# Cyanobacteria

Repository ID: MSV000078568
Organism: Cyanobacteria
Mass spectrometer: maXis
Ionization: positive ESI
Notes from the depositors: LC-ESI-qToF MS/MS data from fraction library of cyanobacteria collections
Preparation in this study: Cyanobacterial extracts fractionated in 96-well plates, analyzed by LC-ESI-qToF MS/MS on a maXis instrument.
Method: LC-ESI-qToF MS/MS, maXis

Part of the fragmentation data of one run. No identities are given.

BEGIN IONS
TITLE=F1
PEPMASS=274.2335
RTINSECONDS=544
121.1369 42
191.1765 57
198.0209 45
200.9610 54
201.1303 49
203.1334 45
209.1873 39
225.1389 52
230.0052 51
255.2336 100
265.1422 53
267.1599 54
272.2058 63
272.2944 64
END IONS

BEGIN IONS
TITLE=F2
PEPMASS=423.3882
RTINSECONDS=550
142.0496 73
205.0353 71
207.0692 70
261.0572 53
272.3305 67
279.1609 58
288.9210 100
303.1601 55
313.1954 97
323.1070 61
360.1027 82
384.1505 56
392.1801 70
421.2302 51
END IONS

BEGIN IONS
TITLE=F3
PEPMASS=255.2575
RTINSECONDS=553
95.0870 18
98.0663 18
107.0847 25
109.0986 22
111.0775 21
129.0984 18
131.0024 21
135.1171 31
149.1353 25
153.1252 22
191.1771 100
206.1255 20
207.1754 23
209.1878 81
END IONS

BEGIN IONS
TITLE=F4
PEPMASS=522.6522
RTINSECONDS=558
110.0986 46
184.8828 48
205.9853 59
270.3143 100
271.3232 54
297.1851 45
327.2050 57
388.6805 50
429.8653 49
461.1366 48
519.3439 56
519.3835 60
519.8475 62
520.0471 60
END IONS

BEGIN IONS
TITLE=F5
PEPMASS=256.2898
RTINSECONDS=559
103.0751 29
107.0937 32
121.0318 38
123.1139 30
135.1158 39
163.1415 30
178.9884 42
181.0988 30
185.1346 41
191.1760 76
192.1802 70
209.1875 100
214.0835 32
249.1262 38
END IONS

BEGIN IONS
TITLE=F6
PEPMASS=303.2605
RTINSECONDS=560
147.1134 52
155.0819 50
164.1523 49
181.2133 57
205.0526 52
219.2479 50
234.1313 61
235.1281 52
245.1159 49
278.3472 56
291.1679 48
299.8880 65
301.1456 55
301.2107 100
END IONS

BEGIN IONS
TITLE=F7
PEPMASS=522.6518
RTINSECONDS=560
159.1151 52
180.9615 53
270.3176 80
271.3202 62
292.1943 62
308.3488 56
326.2270 58
380.2720 54
386.1975 62
388.3005 57
389.1284 53
439.1577 52
508.4678 59
520.5880 100
END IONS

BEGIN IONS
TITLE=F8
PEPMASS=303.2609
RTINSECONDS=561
149.1343 22
160.0957 22
164.1550 23
187.1495 25
202.0262 25
208.1219 29
211.1472 26
223.1630 22
225.1123 28
238.9151 23
241.1906 23
264.1244 28
301.1186 48
301.2107 100
END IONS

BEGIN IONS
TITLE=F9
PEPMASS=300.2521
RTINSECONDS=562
144.1352 32
185.0970 22
201.1023 24
223.9404 25
235.2056 48
239.2332 32
246.1547 22
256.2609 43
257.2646 100
258.1366 27
258.2712 22
275.2484 30
281.2468 23
298.3104 93
END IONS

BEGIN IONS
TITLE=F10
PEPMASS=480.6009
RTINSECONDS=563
125.1495 67
147.0816 67
175.1095 62
210.1277 86
226.9613 73
256.2986 74
269.1009 76
299.1029 67
338.8738 68
343.3026 76
372.3545 74
385.2440 100
423.4821 64
449.9961 76
END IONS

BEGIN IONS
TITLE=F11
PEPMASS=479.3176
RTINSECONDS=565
110.0341 69
199.0953 100
247.1330 72
274.7403 66
283.1993 69
298.3189 81
321.2216 71
327.9296 66
350.3853 72
353.2432 94
476.3853 100
476.5764 87
477.1761 76
477.2066 72
END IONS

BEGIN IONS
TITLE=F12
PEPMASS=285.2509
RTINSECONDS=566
105.0709 62
107.0816 63
131.0891 57
143.0883 62
145.0997 90
156.0923 59
163.1113 62
173.1331 100
183.1178 86
199.1564 68
255.1209 78
263.1551 61
267.2149 100
283.1557 58
END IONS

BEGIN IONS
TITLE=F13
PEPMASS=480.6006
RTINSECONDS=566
163.0706 72
185.1051 62
203.1338 58
219.0978 59
232.1079 64
256.1359 73
286.3055 58
295.1924 62
350.2437 64
351.7425 78
353.2462 100
359.7561 84
388.1949 66
432.4281 97
END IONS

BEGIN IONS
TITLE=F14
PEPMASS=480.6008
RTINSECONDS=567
113.0458 37
145.0996 39
185.1112 84
241.1442 46
254.2855 38
257.1496 37
270.3314 40
350.7354 36
350.8286 49
353.1509 36
353.2404 100
384.7677 36
385.2346 50
461.2869 40
END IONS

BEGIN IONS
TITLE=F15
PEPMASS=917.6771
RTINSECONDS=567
147.0020 27
226.9404 27
503.2527 45
545.2731 32
574.1573 27
579.2573 37
608.2673 27
615.4147 29
621.2679 100
622.2778 47
623.2595 39
624.2460 68
648.8498 29
899.9826 29
END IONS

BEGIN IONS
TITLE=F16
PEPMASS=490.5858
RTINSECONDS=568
217.0875 48
219.1743 57
249.1108 56
270.3184 80
288.9204 91
341.2481 53
350.2323 50
353.2399 69
353.2742 100
359.2308 68
421.9190 57
465.4033 49
468.1895 49
488.1231 52
END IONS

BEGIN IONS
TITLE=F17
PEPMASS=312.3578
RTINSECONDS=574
142.9405 74
155.0818 90
174.9461 100
189.1638 88
191.1782 84
243.9364 78
269.1805 73
277.2161 80
310.3062 92
END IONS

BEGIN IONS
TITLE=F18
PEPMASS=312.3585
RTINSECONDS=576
149.0915 43
175.9927 40
185.9859 39
189.1611 43
209.1248 38
235.1300 42
237.1219 55
257.1685 46
268.2704 39
269.1986 41
272.2650 40
310.0529 39
310.1286 72
310.3103 100
END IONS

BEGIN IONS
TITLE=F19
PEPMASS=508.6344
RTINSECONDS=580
110.1091 100
184.8911 89
217.9532 80
283.3162 83
306.0397 80
310.3403 87
314.2440 89
371.1570 98
412.1973 89
443.1830 87
445.7884 89
465.1714 96
490.5486 98
506.2820 100
END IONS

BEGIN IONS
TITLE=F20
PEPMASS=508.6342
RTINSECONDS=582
105.0708 38
109.0987 37
162.0580 30
282.3155 48
335.2565 31
371.1664 100
379.0466 39
381.1844 35
447.2686 33
449.3332 41
467.0145 48
474.3064 44
492.5395 31
506.5578 34
END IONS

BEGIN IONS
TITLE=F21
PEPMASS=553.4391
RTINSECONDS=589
254.2855 31
257.1137 33
259.1248 48
282.3141 43
312.3203 65
340.3568 100
341.3539 35
359.7566 31
443.8483 32
491.8221 30
550.6223 43
551.3602 34
551.5090 33
551.9063 46
END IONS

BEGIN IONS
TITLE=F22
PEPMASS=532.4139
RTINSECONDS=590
142.9379 54
173.1553 88
174.1860 49
219.0707 43
256.0874 43
260.9637 43
270.3110 100
329.2428 82
330.2447 61
336.7698 47
343.1285 47
465.2134 80
489.8075 50
529.4049 82
END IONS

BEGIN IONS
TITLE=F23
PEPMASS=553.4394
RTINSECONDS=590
228.9799 19
272.1891 21
302.0417 17
312.3218 28
313.3198 18
340.3545 100
341.3657 49
508.5476 19
528.9842 17
550.6265 28
551.3306 29
551.5658 20
551.6125 33
551.8926 19
END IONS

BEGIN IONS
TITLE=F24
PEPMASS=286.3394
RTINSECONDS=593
103.0205 100
111.0780 98
128.0557 70
182.0552 72
189.1172 75
192.7773 67
201.1810 67
220.9275 63
229.2030 81
267.1599 65
END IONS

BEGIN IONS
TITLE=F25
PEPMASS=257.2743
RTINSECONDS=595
103.0719 4
104.0756 3
109.0999 4
125.0972 3
131.1048 4
149.1302 3
159.1383 6
165.1608 3
167.1446 4
173.1528 4
191.1835 3
229.2156 100
230.2217 9
247.2245 15
END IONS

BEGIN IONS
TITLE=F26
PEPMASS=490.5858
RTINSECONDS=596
201.1613 21
226.9539 19
238.2514 19
242.2855 18
243.2901 21
266.2891 17
268.3061 21
270.3178 21
288.9240 24
355.2506 25
357.1970 21
487.8148 19
488.3305 78
488.8302 100
END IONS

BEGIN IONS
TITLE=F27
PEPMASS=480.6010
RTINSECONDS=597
160.1231 100
187.0756 67
242.2855 62
254.2755 67
256.3041 73
258.2704 79
282.3119 67
327.6911 65
339.1920 68
341.2182 60
356.2648 76
416.3694 67
439.2406 71
478.4279 76
END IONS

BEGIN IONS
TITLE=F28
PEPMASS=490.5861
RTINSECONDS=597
158.9644 9
169.8742 9
207.0921 10
226.9504 18
238.2486 21
260.1818 14
266.2837 9
267.2769 10
318.8002 9
381.2890 9
397.1417 9
462.7533 10
488.3324 100
488.8324 60
END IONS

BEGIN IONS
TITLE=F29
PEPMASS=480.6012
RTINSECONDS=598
128.0577 50
226.2544 52
230.2765 63
242.2804 52
244.2903 47
256.2989 100
319.2156 49
343.8733 44
354.1827 50
385.6765 48
400.2365 52
404.1757 53
477.2267 44
478.4496 52
END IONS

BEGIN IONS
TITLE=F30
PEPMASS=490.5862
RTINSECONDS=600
140.9557 60
195.1216 51
216.9139 62
226.9486 74
242.2842 55
270.3089 84
308.2886 58
310.8306 48
352.2491 100
352.9012 90
355.2628 84
421.1089 49
488.5044 46
488.8363 48
END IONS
